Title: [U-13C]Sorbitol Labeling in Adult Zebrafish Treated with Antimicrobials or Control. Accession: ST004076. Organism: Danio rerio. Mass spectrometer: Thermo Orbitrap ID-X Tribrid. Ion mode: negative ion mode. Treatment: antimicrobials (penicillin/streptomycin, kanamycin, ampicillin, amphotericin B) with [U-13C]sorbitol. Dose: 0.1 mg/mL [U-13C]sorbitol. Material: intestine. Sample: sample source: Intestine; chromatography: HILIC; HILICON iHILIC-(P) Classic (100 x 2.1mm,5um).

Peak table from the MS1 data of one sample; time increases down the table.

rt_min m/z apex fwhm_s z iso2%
4.74 206.103 7.7e3 7 - -
4.75 281.052 1.9e4 13 1 -
4.76 102.057 4.5e3 2 - -
4.76 151.027 4.2e3 5 - -
4.77 250.075 6.7e3 16 - -
4.78 92.035 6.5e4 4 - -
4.78 384.153 1.1e4 8 - -
4.79 90.030 3.9e3 5 - -
4.79 263.043 3.9e3 9 - -
4.80 89.060 4.7e3 6 - -
4.80 250.078 4.5e3 11 - -
4.81 268.074 1.1e4 10 - -
4.81 179.056 1.0e4 13 - -
4.81 89.029 8.3e3 4 - -
4.81 171.029 7.7e3 17 - -
4.81 263.041 5.6e3 13 - -
4.81 349.077 5.0e3 11 - -
4.81 89.035 4.5e3 3 - -
4.81 89.015 3.8e3 9 - -
4.82 87.009 1.9e4 16 - -
4.82 303.050 1.0e4 10 1 -
4.82 201.038 1.0e4 14 - -
4.82 89.040 8.8e3 2 - -
4.82 498.359 8.7e3 10 - -
4.82 88.998 7.3e3 5 - -
4.82 89.051 6.2e3 4 - -
4.82 89.009 5.8e3 5 - -
4.82 273.020 4.5e3 14 - -
4.82 89.008 4.5e3 2 - -
4.82 89.016 4.0e3 3 - -
4.82 89.055 4.0e3 9 - -
4.83 130.088 7.2e3 4 - -
4.83 179.058 6.7e3 9 1 -
4.83 89.051 6.6e3 8 - -
4.83 379.088 4.0e3 10 - -
4.84 92.035 8.6e4 4 - -
4.84 357.106 8.4e4 7 1 -
4.84 330.070 9.4e3 11 1 -
4.84 470.190 4.2e3 11 - -
4.84 535.156 2.3e4 7 1 -
4.84 135.031 1.3e4 6 1 -
4.84 267.085 8.9e3 8 - -
4.84 73.030 5.6e3 7 - -
4.84 210.088 5.3e3 14 - -
4.85 267.083 2.2e4 10 - -
4.85 268.071 1.6e4 10 - -
4.85 186.047 4.6e3 13 - -
4.85 625.187 3.8e3 7 1 -
4.86 267.067 1.5e4 7 - -
4.86 135.032 1.1e4 2 - -
4.86 173.424 3.9e3 23 - -
4.88 92.035 7.9e4 6 - -
4.88 171.027 1.2e4 19 - -
4.88 186.046 9.5e3 13 1 20
4.88 143.036 6.7e3 14 - -
4.89 103.040 5.9e4 11 - -
4.89 187.042 5.4e4 11 1 -
4.89 201.040 5.1e3 14 - -
4.91 127.004 9.6e3 3 - -
4.94 112.986 1.3e5 4 - -
4.96 158.119 4.2e3 12 - -
4.98 305.009 8.0e3 13 - -
4.99 94.981 7.5e3 7 - -
5.01 127.004 6.3e4 8 1 -
5.01 130.085 1.6e4 4 - -
5.02 177.041 9.8e4 8 1 -
5.02 99.009 5.0e3 5 - -
5.03 68.996 4.2e3 6 - -
5.04 147.066 6.4e3 10 - -
5.05 160.062 6.6e4 8 1 -
5.05 293.178 5.0e3 6 - -
5.06 255.235 8.4e3 5 - -
5.07 246.075 4.2e3 15 - -
5.08 226.075 5.8e3 11 - -
5.08 119.038 5.5e3 2 - -
5.08 99.009 5.2e3 5 - -
5.09 147.045 3.6e4 10 - -
5.09 164.076 2.6e4 7 - -
5.09 164.076 1.9e4 6 - -
5.09 164.077 8.5e3 6 - -
5.09 260.059 3.9e3 11 - -
5.09 164.079 3.8e3 8 - -
5.10 284.084 3.9e3 4 1 -
5.12 212.090 1.1e4 12 1 -
5.13 199.040 5.9e3 4 - -
5.13 134.866 5.2e3 22 - -
5.14 146.966 1.2e5 10 - -
5.14 212.092 6.5e3 11 1 -
5.16 125.900 1.4e4 13 - -
5.16 217.005 7.4e3 4 - -
5.16 120.039 6.9e3 5 - -
5.16 220.084 5.1e3 3 - -
5.17 162.984 5.0e3 15 - -
5.18 256.059 1.7e4 56 1 -
5.19 129.020 4.1e3 2 - -
5.21 78.959 6.2e3 3 - -
5.23 125.001 4.1e3 8 - -
5.24 78.959 1.0e4 5 - -
5.24 284.015 6.6e3 8 - -
5.24 391.065 6.4e3 5 - -
5.25 420.128 9.0e3 6 1 -
5.25 399.083 6.6e3 5 - -
5.26 284.082 7.6e3 19 - -
5.26 281.041 5.2e3 8 - -
5.27 217.003 2.4e4 13 1 -
5.27 280.104 1.1e4 39 - -
5.28 248.975 4.6e3 15 - -
5.29 75.009 7.1e3 4 - -
5.29 187.109 5.8e3 15 1 -
5.29 199.045 5.1e3 7 - -
5.29 201.025 4.0e3 15 - -
5.30 68.996 1.6e4 11 - -
5.30 152.002 1.1e4 7 - -
5.30 99.009 4.3e3 7 - -
5.31 222.098 6.7e3 9 - -
5.31 238.075 4.4e3 6 - -
5.32 226.998 6.3e3 16 - -
5.33 101.024 2.5e4 34 - -
5.33 285.094 8.6e3 10 1 -
5.33 112.052 4.5e3 5 - -
5.34 103.040 5.7e4 16 - -
5.34 120.038 1.7e4 12 1 -
5.34 116.036 1.1e4 5 - -
5.34 364.052 5.6e3 5 - -
5.35 125.900 1.7e4 11 - -
5.35 116.035 1.1e4 7 - -
5.35 308.117 5.3e3 6 - -
5.36 127.001 6.5e3 7 - -
5.37 189.077 1.1e4 6 1 -
5.37 212.092 4.3e3 14 - -
5.38 127.077 4.7e4 4 1 -
5.40 129.020 2.8e4 5 1 -
5.40 141.019 5.9e3 4 - -
5.40 189.078 4.9e3 6 - -
5.41 191.020 7.0e4 4 1 2
5.41 145.014 7.6e3 5 - -
5.41 226.075 5.3e3 10 - -
5.42 87.009 4.9e3 10 - -
5.43 172.071 3.9e3 2 - -
5.44 346.082 1.7e4 8 1 -
5.44 121.031 8.4e3 5 - -
5.44 209.969 8.3e3 10 - -
5.44 145.051 7.7e3 6 - -
5.44 318.102 4.6e3 9 1 -
5.44 306.156 4.0e3 15 1 -
5.45 209.970 4.2e3 8 - -
5.46 181.037 9.2e3 2 - -
5.46 79.957 6.4e3 10 - -
5.46 175.026 3.9e3 4 - -
5.47 317.018 4.0e3 10 - -
5.48 302.100 3.7e4 8 1 -
5.48 180.052 5.9e3 10 - -
5.48 175.025 5.4e3 6 - -
5.49 199.039 5.2e3 5 - -
5.50 121.031 2.3e4 4 - -
5.50 254.989 4.1e3 7 - -
5.51 243.081 1.0e4 9 1 -
5.53 247.093 5.9e3 9 - -
5.53 126.020 5.5e3 10 - -
5.54 120.038 1.7e4 13 - -
5.54 96.970 8.0e3 4 - -
5.55 181.037 3.2e4 5 - -
5.55 328.045 1.5e4 8 - -
5.55 150.889 4.5e3 10 - -
5.55 279.084 3.9e3 7 - -
5.56 144.030 1.6e4 8 - -
5.58 181.037 3.2e4 2 1 -
5.58 125.900 2.2e4 17 - -
5.58 114.936 1.7e4 15 - -
5.60 187.097 2.4e4 6 1 -
5.60 306.101 5.7e3 8 - -
5.61 220.082 2.2e4 36 - -
5.61 112.987 5.5e3 12 - -
5.62 157.123 2.4e4 31 - -
5.63 270.101 1.5e4 42 1 5
5.63 146.025 6.7e3 114 - -
5.64 322.115 5.4e4 7 1 -
5.65 73.030 4.9e4 31 - -
5.65 156.001 7.2e3 29 - -
5.65 160.061 4.8e3 16 - -
5.65 105.018 4.2e3 8 - -
5.65 82.041 4.0e3 47 - -
5.66 121.031 5.3e4 9 - -
5.67 151.061 3.5e4 10 - -
5.68 307.112 5.7e4 6 - -
5.68 255.233 3.2e4 64 - -
5.68 187.108 9.2e3 10 - -
5.70 94.981 6.9e4 33 - -
5.70 102.056 3.8e4 8 1 -
5.70 99.009 4.9e3 28 - -
5.71 189.041 1.4e5 10 1 -
5.71 125.900 2.4e4 5 - -
5.71 308.115 4.9e3 8 - -
5.72 146.046 5.8e4 7 1 -
5.72 114.936 1.9e4 8 - -
5.72 75.009 1.6e4 11 - -
5.72 132.868 9.5e3 21 - -
5.72 166.054 4.1e3 28 - -
5.74 174.956 1.9e4 28 - -
5.74 76.970 5.9e3 17 - -
5.75 202.120 3.0e4 9 - -
5.75 283.264 1.4e4 47 - -
5.75 209.023 8.0e3 9 - -
5.75 243.009 7.3e3 50 - -
5.75 120.035 6.6e3 18 - -
5.75 105.017 5.3e3 19 - -
5.75 221.093 4.1e3 10 - -
5.76 157.123 2.7e4 33 1 -
5.76 171.041 4.4e3 7 - -
5.77 120.038 2.2e4 8 1 -
5.77 148.043 1.0e4 2 - -
5.77 101.061 7.8e3 30 - -
5.78 156.998 4.8e3 35 - -
5.78 98.025 4.3e3 10 - -
5.79 182.989 9.7e4 81 - -
5.79 123.902 7.7e4 54 1 35
5.79 68.996 2.9e4 42 - -
5.79 96.970 1.5e4 25 - -
5.80 154.062 5.7e3 7 - -
5.82 112.052 1.3e4 44 - -
5.82 259.068 9.0e3 9 1 -
5.82 116.935 5.1e3 8 - -
5.82 169.098 4.3e3 47 - -
5.83 147.030 1.1e4 18 - -
5.83 264.145 6.6e3 8 1 -
5.83 187.072 5.0e3 7 - -
5.83 115.040 4.3e3 2 - -
5.85 114.936 1.6e4 12 - -
5.86 88.041 5.1e3 4 - -
5.87 116.928 6.2e3 30 - -
5.87 258.056 5.1e3 31 - -
5.87 143.108 5.0e3 55 - -
5.88 148.062 2.3e4 5 1 -
5.89 228.993 7.0e3 21 - -
5.89 136.891 4.8e3 12 - -
5.91 134.895 2.3e4 8 - -
5.91 244.031 4.4e3 6 - -
5.92 226.996 2.4e4 19 - -
5.92 173.009 5.7e3 23 - -
5.92 100.040 5.3e3 5 - -
5.93 151.043 6.1e3 17 - -
5.93 119.947 6.0e3 22 - -
5.93 300.009 4.1e3 10 - -
5.93 149.043 3.8e3 5 - -
5.94 230.046 8.6e3 8 - -
5.94 215.082 6.0e3 7 - -
5.94 179.046 3.9e3 53 - -
5.95 120.038 1.9e4 5 - -
5.95 285.085 3.7e3 10 - -
5.97 150.056 4.7e3 10 - -
5.98 78.919 3.7e4 7 - -
5.99 146.966 1.4e5 47 - -
5.99 94.981 3.1e4 4 - -
5.99 158.061 1.0e4 7 - -
6.04 253.093 3.2e4 9 1 -
6.04 193.071 1.2e4 8 - -
6.05 146.082 2.8e4 8 1 -
6.09 158.061 1.3e4 7 - -
6.10 121.031 1.3e4 13 - -
6.11 214.065 5.6e3 10 - -
6.15 115.059 5.3e4 7 1 -
6.15 157.036 1.2e4 7 - -
6.15 118.993 7.9e3 54 - -
6.15 196.060 4.4e3 5 1 -
6.15 83.025 4.1e3 5 - -
6.17 196.059 7.3e3 9 - -
6.17 171.066 5.1e3 15 - -
6.19 120.038 1.5e4 4 - -
6.19 148.044 8.4e3 2 - -
6.19 157.038 5.6e3 4 - -
6.19 124.991 4.6e3 8 - -
6.21 78.919 6.9e4 4 - -
6.21 140.919 4.1e3 21 - -
6.23 179.057 6.1e3 4 - -
6.23 156.992 4.4e3 4 - -
6.23 272.943 4.3e3 34 - -
6.24 80.917 8.8e4 24 - -
6.24 116.076 4.0e3 11 - -
6.25 169.851 6.2e3 4 - -
6.25 270.945 4.5e3 33 - -
6.25 212.059 3.9e3 10 - -
6.26 242.051 4.5e3 15 - -
6.27 128.035 2.5e4 10 1 -
6.27 198.076 5.2e3 4 - -
6.27 142.917 5.1e3 29 - -
6.27 171.847 4.4e3 29 - -
6.28 121.031 1.2e4 10 - -
6.29 78.919 8.1e4 15 - -
6.30 116.074 5.4e4 5 1 -
6.30 116.075 1.1e4 9 1 -
6.30 198.074 9.4e3 11 1 -
6.30 167.851 8.1e3 31 - -
6.30 178.815 6.0e3 36 - -
6.30 87.003 3.8e3 19 - -
6.31 169.849 1.4e4 27 - -
6.31 364.087 3.8e3 11 - -
6.32 345.080 5.2e3 12 - -
6.36 141.019 2.1e4 5 - -
6.36 112.987 1.5e4 3 - -
6.36 78.920 4.9e3 2 - -
6.36 155.004 4.2e3 3 - -
6.36 80.918 3.9e3 2 - -
6.37 322.114 8.4e3 13 - -
6.39 125.899 5.4e3 17 - -
6.39 300.008 4.4e3 12 - -
6.40 221.067 1.4e5 16 - -
6.41 307.112 3.1e4 17 1 -
6.42 283.079 4.4e4 11 1 2
6.42 302.006 4.6e3 11 - -
6.44 256.059 6.1e3 13 - -
6.45 189.040 2.5e4 11 - -
6.47 114.936 1.9e4 31 - -
6.47 259.068 8.6e3 8 - -
6.47 99.020 6.0e3 99 - -
6.47 284.062 4.7e3 17 1 -
6.47 280.104 4.3e3 11 - -
6.48 197.076 1.2e4 10 - -
6.48 116.036 6.7e3 3 - -
6.49 144.066 7.2e3 9 - -
6.49 111.020 5.6e3 12 - -
6.51 248.151 1.0e5 8 1 -
6.52 146.046 1.0e4 16 1 -
6.52 248.973 8.3e3 140 - -
6.53 156.991 1.8e4 27 - -
6.53 174.113 8.8e3 12 1 -
6.53 121.029 6.3e3 48 - -
6.54 94.981 3.5e4 5 - -
6.54 121.031 9.5e3 9 - -
6.55 151.043 4.0e3 22 - -
6.56 162.982 3.0e4 51 - -
6.57 202.079 7.9e3 48 - -
6.57 127.001 4.0e3 14 - -
6.58 125.900 3.3e4 11 - -
6.58 88.004 4.8e3 47 - -
6.59 68.996 3.0e4 45 - -
6.59 299.073 1.4e4 13 1 -
6.60 75.009 8.4e3 45 - -
6.60 215.140 4.7e3 10 - -
6.61 73.029 3.6e4 44 - -
6.61 87.009 9.5e3 27 - -
6.62 147.946 8.0e3 41 - -
6.62 201.025 6.7e3 76 - -
6.63 289.177 4.7e4 9 1 -
6.63 115.040 5.7e3 50 - -
6.63 272.054 5.4e3 12 - -
6.66 157.123 2.3e4 51 - -
6.67 250.011 3.7e3 11 - -
6.69 138.023 7.7e3 3 - -
6.69 165.037 7.0e3 5 - -
6.71 125.900 3.2e4 8 - -
6.74 146.082 5.7e4 9 1 -
6.74 250.087 1.8e4 9 - -
6.74 236.077 6.0e3 19 - -
6.74 225.065 4.5e3 11 - -
6.75 223.068 1.5e4 10 - -
6.75 117.019 1.2e4 19 - -
6.75 247.037 4.1e3 10 - -
6.75 244.067 4.0e3 20 - -
6.76 181.072 2.9e4 8 1 -
6.77 116.035 1.3e4 21 - -
6.78 138.023 4.2e4 7 - -
6.78 178.037 8.5e3 13 - -
6.79 247.113 3.9e3 9 - -
6.81 105.019 1.6e4 8 - -
6.83 125.900 2.9e4 7 - -
6.83 127.015 5.2e3 68 - -
6.84 94.981 4.4e4 28 - -
6.84 120.038 2.1e4 5 - -
6.86 116.035 5.7e3 8 - -
6.87 222.070 7.5e3 12 - -
6.87 143.991 4.0e3 12 - -
6.88 138.023 8.3e3 3 - -
6.88 75.009 4.8e3 5 - -
6.89 182.989 9.0e4 21 - -
6.89 125.900 3.3e4 3 - -
6.89 112.052 1.5e4 52 - -
6.89 252.073 6.9e3 10 1 -
6.90 146.966 6.7e4 4 - -
6.92 83.025 1.3e4 15 - -
6.92 218.139 1.3e4 8 1 -
6.93 146.966 7.9e4 2 - -
6.93 87.045 2.0e4 19 1 -
6.94 141.020 7.7e3 61 - -
6.94 112.999 7.1e3 68 - -
6.94 78.919 6.2e3 17 - -
6.94 236.004 3.9e3 15 - -
6.96 156.991 1.8e4 25 - -
6.96 204.124 4.4e3 7 - -
6.96 124.040 3.8e3 28 1 -
6.97 217.003 4.8e4 46 1 -
6.97 129.056 5.7e3 23 - -
6.98 483.183 4.2e3 8 1 -
6.99 125.900 4.6e4 6 - -
6.99 114.936 1.9e4 7 - -
6.99 127.051 5.3e3 8 - -
7.00 146.966 1.2e5 7 - -
7.00 254.015 2.0e4 12 - -
7.00 103.003 6.5e3 18 - -
7.00 99.009 4.1e3 7 - -
7.01 121.031 4.5e3 5 - -
